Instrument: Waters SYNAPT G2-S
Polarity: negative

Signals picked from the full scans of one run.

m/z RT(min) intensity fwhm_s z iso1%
242.941 5.46 8.0e2 53 - -
180.972 5.46 6.2e2 61 - -
381.112 5.46 3.6e2 28 - -
357.150 5.46 3.4e2 36 - -
478.168 5.46 3.0e2 20 - -
195.912 5.51 1.0e3 65 - -
137.097 5.51 6.2e2 28 - -
207.101 5.59 6.1e2 41 - -
333.132 5.59 5.1e2 25 - -
376.164 5.59 4.1e2 35 - -
386.166 5.59 3.6e2 28 - -
496.058 5.65 1.5e3 37 - -
419.125 5.65 1.3e3 17 - -
430.172 5.65 8.2e2 40 - -
455.100 5.73 2.1e3 20 - -
133.014 5.73 1.3e3 15 - -
601.101 5.73 1.3e3 17 - -
457.102 5.73 9.7e2 20 - -
497.065 5.73 9.7e2 24 - -
537.058 5.73 8.9e2 20 - -
546.039 5.73 7.7e2 33 - -
163.076 5.73 6.7e2 20 - -
157.013 5.73 6.4e2 25 - -
386.184 5.79 2.2e3 28 - -
455.147 5.79 2.1e3 49 - -
451.150 5.79 1.8e3 28 - -
453.130 5.79 1.3e3 28 - -
389.145 5.79 6.9e2 25 - -
209.116 5.79 4.8e2 24 - -
232.058 5.79 4.8e2 40 - -
194.904 5.79 3.5e2 88 - -
532.168 5.85 2.1e3 37 - -
423.121 5.85 1.8e3 15 - -
228.008 5.85 1.1e3 37 - -
239.127 5.93 2.4e3 20 - -
614.306 5.93 2.1e3 20 - -
398.122 5.93 1.8e3 17 - -
391.155 5.93 1.1e3 41 - -
495.177 5.93 7.3e2 24 - -
409.142 5.99 2.3e3 32 - -
448.155 5.99 2.3e3 32 - -
461.195 5.99 2.2e3 20 - -
237.110 5.99 5.6e2 25 - -
117.929 5.99 4.1e2 105 - -
435.179 6.07 2.2e3 17 - -
336.144 6.07 2.0e3 20 - -
363.198 6.07 1.9e3 22 - -
269.173 6.07 1.4e3 58 - -
348.144 6.07 1.2e3 36 - -
425.137 6.13 2.1e3 25 - -
320.149 6.13 2.0e3 41 - -
399.158 6.13 1.7e3 29 - -
457.163 6.13 1.6e3 37 - -
247.073 6.13 1.3e3 17 - -
449.230 6.13 1.1e3 90 - -
319.117 6.13 8.1e2 25 - -
473.195 6.21 2.4e3 20 - -
463.209 6.21 1.9e3 24 - -
344.149 6.21 1.7e3 20 - -
360.143 6.21 1.5e3 25 - -
428.201 6.21 1.3e3 25 - -
476.148 6.27 2.1e3 66 - -
295.151 6.27 1.2e3 45 - -
360.180 6.27 1.2e3 29 - -
375.197 6.27 1.1e3 58 - -
361.181 6.27 8.0e2 25 - -
519.234 6.27 7.1e2 24 - -
525.222 6.33 2.3e3 37 - -
401.176 6.33 1.9e3 46 - -
362.159 6.33 1.8e3 33 - -
343.171 6.33 1.3e3 29 - -
535.301 6.33 1.1e3 25 - -
523.208 6.33 8.9e2 41 - -
397.109 6.41 2.2e3 21 - -
276.124 6.41 2.0e3 16 - -
285.167 6.41 1.9e3 78 - -
307.150 6.41 1.6e3 20 - -
257.173 6.41 1.5e3 53 - -
510.231 6.41 1.4e3 46 - -
487.209 6.41 1.1e3 49 - -
357.186 6.41 7.8e2 22 - -
547.268 6.41 7.6e2 46 - -
501.224 6.47 2.2e3 58 - -
485.195 6.47 1.6e3 37 - -
489.225 6.47 1.5e3 78 - -
347.181 6.47 1.4e3 54 - -
486.234 6.47 9.7e2 53 - -
533.286 6.55 2.3e3 34 - -
449.268 6.55 1.5e3 37 - -
259.153 6.55 1.5e3 36 - -
374.158 6.55 1.4e3 37 - -
313.161 6.61 2.2e3 45 - -
545.251 6.61 2.2e3 17 - -
387.233 6.61 2.0e3 20 - -
211.132 6.61 1.7e3 46 - -
475.246 6.61 1.6e3 46 - -
555.270 6.61 1.1e3 32 - -
481.164 6.61 1.1e3 33 - -
297.167 6.69 2.1e3 49 - -
311.182 6.69 1.8e3 20 - -
427.227 6.69 1.8e3 49 - -
469.197 6.69 1.5e3 54 - -
505.198 6.69 1.4e3 61 - -
364.174 6.69 1.1e3 29 - -
309.167 6.69 9.3e2 53 - -
461.176 6.75 2.3e3 32 - -
388.169 6.75 1.8e3 17 - -
425.211 6.75 1.6e3 16 - -
383.165 6.75 1.5e3 20 - -
343.208 6.75 1.5e3 34 - -
485.266 6.75 1.3e3 83 - -
440.167 6.75 1.3e3 24 - -
301.198 6.75 1.2e3 24 - -
439.226 6.75 1.2e3 49 - -
451.226 6.75 1.1e3 41 - -
477.263 6.75 1.1e3 37 - -
435.160 6.75 1.1e3 17 - -
471.251 6.75 1.0e3 42 - -
400.173 6.75 9.8e2 32 - -
517.255 6.75 9.1e2 49 - -
371.238 6.75 8.0e2 86 - -
563.275 6.81 2.2e3 25 - -
349.197 6.81 2.1e3 37 - -
441.241 6.81 2.1e3 45 - -
453.241 6.81 1.7e3 53 - -
503.276 6.81 1.6e3 29 - -
491.205 6.81 1.3e3 58 - -
353.192 6.81 1.2e3 46 - -
313.198 6.81 1.1e3 41 - -
399.196 6.81 1.0e3 66 - -
500.246 6.81 9.3e2 32 - -
317.157 6.89 2.0e3 25 - -
403.228 6.89 1.4e3 37 - -
329.193 6.89 1.3e3 87 - -
339.176 6.89 1.2e3 51 - -
327.176 6.89 1.0e3 41 - -
225.066 6.89 8.9e2 22 - -
361.162 6.89 6.8e2 25 - -
355.208 6.89 6.3e2 41 - -
429.242 6.95 2.1e3 41 - -
402.189 6.95 2.0e3 34 - -
443.257 6.95 1.7e3 42 - -
281.619 6.95 1.3e3 37 - -
477.299 6.95 1.0e3 29 - -
475.282 6.95 9.4e2 58 - -
323.183 6.95 6.5e2 73 - -
341.192 7.03 2.2e3 25 - -
343.171 7.03 1.6e3 22 - -
369.222 7.03 1.3e3 82 - -
534.318 7.03 1.3e3 17 - -
432.225 7.09 2.2e3 44 - -
455.256 7.09 2.0e3 54 1 28
501.261 7.09 2.0e3 53 - -
499.245 7.09 1.7e3 53 - -
543.270 7.09 1.7e3 41 - -
431.257 7.09 1.5e3 41 - -
491.313 7.09 1.3e3 32 - -
501.299 7.09 1.3e3 46 - -
487.281 7.09 1.2e3 45 - -
404.204 7.09 9.2e2 25 - -
529.291 7.09 7.4e2 41 - -
470.240 7.09 7.4e2 29 - -
515.314 7.09 5.8e2 37 - -
335.183 7.09 5.4e2 46 - -
491.276 7.17 2.1e3 46 - -
419.257 7.17 2.1e3 29 - -
304.155 7.17 1.7e3 29 - -
401.194 7.17 1.4e3 20 - -
505.290 7.17 9.1e2 29 - -
327.213 7.17 8.7e2 78 - -
352.209 7.17 6.2e2 20 - -
451.140 7.23 1.5e3 16 - -
465.107 7.23 1.4e3 16 - -
225.058 7.23 1.2e3 29 - -
509.189 7.23 8.6e2 37 - -
491.241 7.29 1.5e3 29 - -
279.156 7.29 1.1e3 49 - -
367.207 7.29 9.8e2 91 - -
267.157 7.29 8.7e2 102 - -
339.213 7.29 7.6e2 36 - -
359.165 7.37 2.1e3 24 - -
469.272 7.37 2.0e3 45 - -
307.150 7.37 1.9e3 20 - -
459.252 7.37 1.5e3 29 - -
445.272 7.37 1.5e3 33 - -
265.141 7.37 1.2e3 66 - -
277.139 7.37 1.1e3 20 - -
281.172 7.37 6.6e2 36 - -
239.900 7.37 6.0e2 62 - -
531.307 7.37 5.3e2 45 - -
421.252 7.37 4.1e2 33 - -
243.158 7.43 2.2e3 20 - -
457.272 7.43 1.6e3 25 - -
503.312 7.43 1.3e3 44 1 49
505.326 7.43 9.3e2 20 - -
527.272 7.43 7.5e2 29 - -
377.226 7.43 5.7e2 29 - -
235.924 7.43 5.3e2 40 - -
393.221 7.43 4.9e2 33 - -
397.253 7.43 4.2e2 28 - -
